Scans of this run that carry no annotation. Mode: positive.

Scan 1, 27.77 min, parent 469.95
441.2996 / 1000
442.2999 / 382
459.1740 / 304
457.3288 / 296
439.1965 / 257
443.3367 / 232
443.2983 / 225
383.1353 / 213
184.8857 / 207
443.3131 / 207
443.2037 / 188
461.2911 / 181
327.0761 / 174
200.8592 / 152
451.3056 / 149

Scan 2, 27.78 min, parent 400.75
283.2617 / 1000
385.2348 / 767
283.2688 / 751
399.2495 / 734
327.0811 / 654
57.0674 / 641
71.0848 / 626
184.8857 / 568
327.0710 / 549
399.1766 / 532
109.0998 / 531
149.0230 / 499
55.0525 / 497
125.0940 / 479
385.2403 / 452
385.2485 / 444
311.2944 / 441
311.2869 / 420
95.0815 / 399
97.0988 / 394
200.8612 / 380
171.0983 / 360
73.0452 / 352
399.1822 / 344
67.0532 / 334
89.0572 / 330
386.9339 / 326
283.2499 / 321
200.8651 / 319
383.3250 / 318
81.0684 / 316
369.1149 / 311
326.9542 / 310
119.0839 / 298
232.0866 / 297
311.3043 / 295

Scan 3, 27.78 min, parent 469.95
441.2966 / 1000
443.3249 / 455
442.2999 / 383
443.1978 / 328
439.2024 / 306
459.1890 / 280
443.2126 / 272
459.1740 / 271
457.3408 / 247
457.3288 / 238
184.8914 / 234
327.0761 / 224
200.8592 / 186
383.1408 / 186
438.3408 / 185
71.0813 / 176
164.9211 / 170

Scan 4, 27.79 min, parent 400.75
283.2547 / 1000
327.0812 / 991
399.2440 / 971
283.2712 / 969
385.2293 / 964
283.2641 / 955
311.2944 / 859
385.2349 / 815
184.8877 / 783
327.0711 / 781
399.1795 / 697
327.0761 / 681
164.9175 / 672
327.0863 / 614
311.2895 / 602
171.1002 / 596
386.9340 / 574
383.3141 / 571
125.0940 / 565
109.0984 / 556
386.2302 / 547
57.0674 / 523
109.1028 / 520
311.3019 / 511
328.0797 / 496
125.0893 / 489
385.2156 / 486
89.0572 / 484
67.0533 / 480
184.8915 / 473
67.0510 / 469
200.8632 / 453
385.2459 / 453
381.3158 / 446
399.1907 / 411
81.0658 / 408

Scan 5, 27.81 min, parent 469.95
441.2997 / 1000
442.3059 / 296
443.1979 / 267
459.1771 / 266
443.2097 / 222
184.8858 / 215
457.3259 / 205
461.3093 / 201
439.2113 / 195
443.3280 / 193
327.0787 / 191
443.3102 / 188
383.1382 / 186
443.3457 / 186
457.3529 / 180
200.8632 / 176
444.2092 / 168
439.1937 / 166
109.0999 / 144
57.0684 / 134

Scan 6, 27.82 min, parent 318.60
161.0945 / 1000
312.3651 / 729
312.3577 / 707
312.3254 / 692
312.3205 / 567
312.3329 / 522
311.2942 / 520
135.0407 / 456
57.0663 / 421
312.3453 / 405
312.3750 / 374
232.0758 / 354
57.0684 / 339
135.0489 / 330
135.0456 / 275
311.2868 / 246
313.3708 / 236
311.1605 / 227
312.3130 / 211
311.1654 / 204
71.0848 / 193
313.3260 / 190
313.3633 / 180
313.2738 / 170
69.0671 / 169
313.3335 / 165
311.1555 / 158
312.1617 / 154
55.0535 / 149
161.1052 / 147
215.0190 / 142
152.0595 / 135
81.0670 / 132
153.0652 / 130
83.0841 / 129
109.0968 / 129

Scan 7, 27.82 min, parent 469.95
441.2993 / 1000
442.2967 / 297
439.1992 / 259
443.3276 / 235
184.8875 / 221
459.1797 / 218
443.1946 / 217
443.2124 / 217
57.0684 / 214
457.3196 / 211
327.0734 / 191
457.3346 / 173
468.4156 / 173
461.2999 / 167
89.0598 / 163
109.1027 / 162
443.3099 / 154
164.9156 / 152
459.1557 / 150
200.8591 / 143
383.1489 / 140
71.0836 / 137

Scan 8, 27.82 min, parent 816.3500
693.4509 / 1000
737.4225 / 877
694.4456 / 391
738.4217 / 385
715.4405 / 321
753.3932 / 190
739.4138 / 184
750.5407 / 182
650.4405 / 180
804.4763 / 172
651.4612 / 170
716.4396 / 165
754.3953 / 159
648.4586 / 152
677.4926 / 139
695.4597 / 139
649.4169 / 135
652.4326 / 132
686.4449 / 129

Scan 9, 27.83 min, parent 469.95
441.2964 / 1000
442.3085 / 262
443.2094 / 239
443.1917 / 238
459.1797 / 217
439.2110 / 215
443.3099 / 206
184.8913 / 197
57.0705 / 187
327.0734 / 169
457.3466 / 161
466.5398 / 158
455.3254 / 156
444.1971 / 147
451.2755 / 142
461.3059 / 142
383.1351 / 127
149.0229 / 125

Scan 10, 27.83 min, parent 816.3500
737.4188 / 1000
693.4583 / 616
694.4567 / 308
738.4178 / 292
715.4405 / 207
753.3970 / 205
651.4362 / 173
695.4597 / 167
716.4359 / 161
355.0672 / 157
738.4560 / 146
281.0497 / 144
804.4644 / 142
685.4412 / 140
750.5484 / 139
650.4405 / 138
739.4367 / 134
648.4586 / 130
679.4343 / 130
685.4779 / 128
649.4527 / 122
721.4797 / 120
665.4376 / 120
671.4261 / 119

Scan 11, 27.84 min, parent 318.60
161.0944 / 1000
312.3228 / 833
312.3576 / 817
312.3650 / 655
312.3303 / 652
311.2917 / 515
135.0423 / 506
312.3353 / 486
311.2842 / 358
311.2991 / 330
161.0873 / 326
57.0684 / 322
311.1728 / 250
313.3657 / 249
313.3309 / 224
311.1629 / 219
215.0272 / 216
312.3080 / 215
313.2688 / 205
232.0694 / 203
81.0670 / 189
313.3582 / 189
71.0836 / 185
314.2734 / 182
232.0758 / 170
107.0827 / 166
136.0442 / 160
67.0520 / 158
109.0997 / 158
313.3210 / 154
152.0629 / 151
313.3260 / 148
105.0716 / 148
232.0800 / 146
311.2793 / 146
311.1777 / 143

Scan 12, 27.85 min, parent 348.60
210.1111 / 1000
326.9616 / 778
327.0784 / 620
57.0684 / 364
95.0841 / 361
327.9625 / 361
203.0515 / 334
57.0705 / 331
57.0662 / 319
328.9572 / 309
109.0997 / 307
326.9743 / 302
203.0475 / 282
328.9649 / 281
340.3979 / 280
326.9793 / 270
340.3928 / 270
327.0885 / 264
192.1031 / 263
331.2042 / 256
328.9496 / 253
327.9676 / 249
109.0968 / 248
334.2360 / 245
340.3617 / 238
331.2093 / 236
192.0953 / 229
328.9700 / 226
98.9821 / 225
329.9663 / 222
55.0535 / 219
184.8837 / 219
337.2145 / 210
83.0815 / 209
123.1156 / 209
69.0683 / 207

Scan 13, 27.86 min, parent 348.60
210.1072 / 1000
210.1133 / 801
326.9670 / 687
326.9619 / 489
326.9720 / 452
327.0736 / 403
327.0787 / 396
57.0684 / 322
210.1174 / 308
203.0497 / 304
327.0837 / 302
95.0829 / 288
327.9628 / 283
326.9797 / 256
327.9704 / 246
341.2665 / 229
328.9525 / 225
95.0870 / 217
55.0515 / 214
192.0994 / 214
123.1157 / 212
327.9551 / 210
331.2147 / 208
123.1126 / 206
328.9652 / 204
184.8857 / 203
334.2363 / 199
284.2952 / 199
184.8819 / 195
55.0546 / 191
328.0823 / 188
89.0585 / 188
185.0385 / 186
328.9576 / 186
69.0672 / 182
203.0577 / 182

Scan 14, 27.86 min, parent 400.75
283.2641 / 1000
283.2594 / 964
311.2944 / 867
57.0674 / 733
327.0812 / 694
283.2547 / 688
399.1710 / 621
95.0842 / 620
109.0984 / 617
385.2376 / 562
327.0761 / 547
200.8632 / 539
311.3018 / 502
385.2293 / 493
184.8896 / 475
311.2870 / 438
81.0684 / 416
184.8857 / 392
385.2458 / 352
121.0991 / 351
399.1794 / 351
67.0510 / 346
399.2440 / 346
200.8672 / 335
95.0815 / 333
164.9211 / 326
57.0705 / 315
200.8592 / 313
386.9285 / 311
111.0410 / 309
134.9984 / 301
385.2707 / 293
326.9670 / 288
387.2461 / 282
69.0695 / 278
381.3130 / 275

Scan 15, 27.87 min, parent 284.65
57.0684 / 1000
57.0705 / 851
201.0482 / 851
201.0423 / 758
250.9699 / 623
267.0058 / 595
266.9966 / 579
88.0743 / 565
279.0882 / 542
279.0929 / 474
250.9632 / 460
55.0525 / 438
71.0849 / 433
69.0672 / 404
279.0835 / 357
81.0684 / 355
267.0012 / 354
95.0829 / 338
116.1063 / 330
282.2750 / 317
71.0813 / 305
250.9588 / 299
109.1013 / 296
282.2797 / 293
279.1023 / 292
102.0900 / 288
250.9744 / 271
88.0717 / 255
135.1143 / 245
268.9730 / 233
95.0801 / 229
67.0533 / 223
159.1123 / 218
102.0872 / 216
121.1022 / 215
121.0991 / 214

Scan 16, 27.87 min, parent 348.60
210.1072 / 1000
326.9619 / 906
326.9695 / 615
327.0761 / 485
57.0684 / 469
327.0812 / 431
91.0528 / 414
109.0999 / 335
184.8838 / 323
184.8876 / 313
203.0517 / 308
327.9653 / 305
192.1013 / 298
331.2045 / 295
326.9771 / 284
203.0477 / 272
327.0863 / 262
81.0684 / 255
333.2130 / 251
192.0974 / 248
328.9703 / 247
184.8800 / 244
69.0683 / 235
340.3594 / 235
83.0841 / 229
95.0842 / 226
55.0525 / 222
331.2096 / 220
327.0710 / 215
71.0825 / 211
210.1194 / 205
327.0660 / 201
83.0803 / 197
95.0815 / 197
328.9474 / 197
328.9601 / 197

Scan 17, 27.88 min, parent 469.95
441.2967 / 1000
442.3029 / 304
459.1710 / 258
457.3289 / 214
443.2068 / 183
327.0812 / 178
164.9157 / 171
443.3339 / 164
184.8876 / 161
457.3469 / 160
459.1981 / 151
443.3132 / 150
383.1409 / 149
443.3486 / 138
57.0684 / 127
439.2083 / 127
455.3377 / 121
89.0572 / 103

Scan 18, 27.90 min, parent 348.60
210.1112 / 1000
326.9668 / 683
210.1051 / 663
326.9592 / 478
327.0760 / 458
57.0684 / 397
203.0556 / 373
203.0496 / 366
331.2069 / 364
81.0696 / 283
284.2903 / 283
334.2310 / 281
109.0998 / 272
327.0709 / 260
327.9677 / 258
327.9601 / 232
69.0683 / 231
203.0456 / 223
184.8876 / 216
192.0954 / 216
340.3929 / 205
327.0862 / 201
328.9625 / 198
67.0532 / 195
328.0796 / 195
184.8838 / 187
328.9574 / 187
73.0463 / 184
60.0786 / 182
123.1157 / 177
328.9472 / 177
98.9808 / 175
185.0403 / 175
95.0869 / 170
192.0993 / 170
55.0525 / 169

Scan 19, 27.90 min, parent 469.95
441.2995 / 1000
442.3027 / 262
459.1768 / 208
443.2066 / 182
439.2052 / 165
443.3307 / 150
327.0785 / 147
184.8876 / 145
457.3167 / 139
457.3437 / 133
443.3130 / 127
164.9174 / 127
315.1552 / 116
383.1407 / 111
57.0695 / 106
466.5369 / 98

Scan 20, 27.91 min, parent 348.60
210.1071 / 1000
326.9669 / 723
327.0811 / 685
57.0684 / 534
326.9745 / 433
327.0710 / 425
327.9678 / 357
210.1153 / 347
210.1173 / 347
327.0887 / 333
327.9601 / 327
334.2285 / 326
328.9600 / 315
95.0828 / 312
203.0516 / 301
203.0476 / 296
184.8895 / 289
192.0993 / 289
57.0705 / 285
335.2404 / 275
81.0671 / 264
266.9942 / 254
95.0869 / 252
123.1157 / 252
109.1028 / 246
326.9516 / 242
203.0556 / 235
121.1006 / 234
58.0632 / 234
328.0796 / 234
284.2903 / 230
69.0695 / 223
284.2975 / 223
326.9796 / 221
331.2121 / 221
192.1052 / 218

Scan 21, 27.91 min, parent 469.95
441.2995 / 1000
442.2939 / 241
459.1769 / 211
443.2007 / 202
184.8857 / 191
443.3396 / 177
457.3318 / 150
443.3071 / 148
439.2082 / 145
57.0684 / 140
439.1935 / 134
383.1380 / 130
461.3031 / 122
164.9211 / 116
466.5309 / 113
327.0811 / 112
109.1013 / 111
200.8591 / 106
95.0828 / 104

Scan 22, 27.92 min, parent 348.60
210.1112 / 1000
326.9643 / 575
327.0811 / 486
327.0735 / 322
327.0659 / 321
109.0984 / 315
57.0684 / 311
284.2975 / 284
331.2070 / 278
327.0887 / 277
95.0842 / 272
69.0683 / 255
326.9567 / 252
203.0496 / 233
327.9627 / 229
107.0828 / 216
328.9626 / 209
57.0705 / 202
81.0671 / 200
192.1032 / 194
121.1006 / 193
184.8876 / 193
57.0663 / 189
123.1141 / 176
328.0847 / 174
81.0709 / 170
284.2927 / 167
328.9447 / 166
340.3904 / 166
164.9156 / 164
83.0854 / 161
185.0365 / 159
328.9575 / 157
331.2121 / 157
67.0532 / 156
60.0797 / 155

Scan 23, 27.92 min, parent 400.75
283.2617 / 1000
385.2375 / 908
283.2687 / 893
385.2237 / 794
311.2943 / 783
57.0673 / 635
327.0862 / 630
57.0695 / 584
327.0735 / 583
327.0811 / 561
283.2758 / 525
311.2993 / 504
399.1737 / 478
369.1229 / 466
385.2457 / 456
184.8838 / 455
383.3249 / 430
95.0842 / 423
399.1849 / 423
184.8876 / 417
164.9229 / 416
399.1793 / 389
399.2382 / 360
184.8914 / 357
111.0409 / 353
311.2869 / 342
232.0909 / 339
200.8611 / 324
395.3656 / 324
383.3359 / 323
386.9339 / 320
386.9228 / 313
73.0463 / 311
109.0998 / 311
383.3194 / 306
123.1141 / 303

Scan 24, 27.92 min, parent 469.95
441.2966 / 1000
442.2998 / 376
459.1829 / 243
443.2066 / 238
184.8857 / 195
457.3197 / 183
109.1013 / 181
327.0836 / 179
327.0735 / 177
315.1527 / 176
443.3249 / 173
439.2082 / 164
466.5309 / 157
443.3396 / 129
461.3001 / 125
443.1741 / 119
57.0673 / 117
200.8591 / 113
383.1435 / 113

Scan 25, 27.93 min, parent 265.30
256.2635 / 1000
57.0684 / 389
57.0705 / 256
256.2770 / 249
88.0729 / 232
257.2645 / 203
257.2690 / 194
71.0836 / 172
102.0885 / 111
55.0504 / 110
109.0997 / 105
55.0535 / 103
255.2375 / 100
257.2578 / 97
256.3062 / 91
71.0871 / 87
107.0842 / 87
81.0683 / 87
81.0657 / 82
256.2950 / 82
71.0812 / 81
102.0857 / 80
69.0683 / 79
121.0990 / 76
256.2994 / 75
67.0532 / 72
159.1139 / 72
145.0990 / 71
102.0928 / 70
213.0351 / 69
119.0837 / 67
95.0841 / 65
69.0718 / 59
105.0644 / 58
67.0509 / 58
255.2308 / 58

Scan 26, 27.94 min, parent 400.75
283.2638 / 1000
283.2591 / 756
385.2344 / 734
327.0707 / 723
311.2891 / 717
283.2685 / 709
184.8875 / 634
311.2941 / 607
327.0808 / 597
311.2990 / 528
200.8610 / 503
399.2463 / 497
57.0673 / 494
57.0694 / 493
71.0836 / 490
109.0983 / 485
327.0758 / 485
164.9209 / 472
399.1762 / 438
149.0263 / 436
399.1818 / 422
312.3029 / 387
399.2407 / 386
85.0986 / 383
399.1958 / 381
149.0160 / 379
149.0212 / 357
81.0695 / 346
327.0885 / 345
383.3191 / 336
385.2261 / 332
385.3005 / 327
232.0907 / 308
55.0535 / 306
111.0423 / 294
195.9906 / 294

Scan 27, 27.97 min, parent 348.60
210.1091 / 1000
210.1050 / 936
326.9692 / 647
326.9616 / 625
57.0694 / 616
210.1152 / 582
331.2170 / 491
327.0834 / 477
284.2949 / 433
327.0733 / 415
328.0743 / 402
340.3902 / 380
284.2997 / 352
109.0983 / 346
327.9599 / 318
327.9727 / 298
203.0515 / 292
192.0973 / 282
328.0794 / 242
327.0657 / 240
331.2042 / 232
95.0828 / 231
81.0683 / 226
326.9540 / 220
340.3565 / 219
284.2878 / 219
60.0796 / 216
339.2826 / 216
328.9598 / 215
69.0683 / 212
331.2093 / 208
337.2377 / 208
107.0842 / 206
332.3318 / 203
184.8913 / 200
123.1125 / 198

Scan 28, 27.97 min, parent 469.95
441.2993 / 1000
442.2936 / 368
459.1796 / 253
184.8837 / 241
443.2004 / 220
439.2021 / 201
327.0860 / 177
57.0673 / 174
443.3275 / 173
327.0733 / 132
71.0824 / 131
443.3127 / 131
200.8590 / 127
466.5306 / 126
457.3435 / 119

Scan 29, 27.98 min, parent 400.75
283.2616 / 1000
311.2918 / 898
184.8857 / 872
57.0684 / 821
283.2569 / 810
311.2992 / 783
283.2711 / 780
109.0969 / 754
109.0998 / 734
385.2319 / 689
399.1877 / 689
385.2374 / 558
369.1201 / 541
399.1764 / 541
327.0785 / 534
385.2457 / 516
386.9310 / 509
327.0734 / 498
327.0861 / 481
184.8818 / 474
399.1933 / 472
71.0848 / 462
123.1141 / 462
83.0828 / 459
200.8651 / 454
184.8914 / 446
386.9366 / 442
164.9138 / 429
266.9942 / 422
164.9174 / 412
67.0532 / 406
399.2466 / 406
399.2297 / 404
73.0463 / 399
69.0671 / 391

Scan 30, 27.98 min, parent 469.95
441.2935 / 1000
443.3129 / 235
442.3086 / 233
327.0785 / 204
459.1708 / 190
443.2095 / 185
443.1977 / 160
184.8876 / 152
71.0836 / 151
457.3347 / 146
200.8591 / 133
439.2022 / 121
458.3439 / 120
439.1905 / 116
315.1601 / 114
57.0673 / 113
383.1379 / 108
466.5308 / 103
439.2169 / 99

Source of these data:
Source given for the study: Water
Material: drinking water passive sampler extract
Method: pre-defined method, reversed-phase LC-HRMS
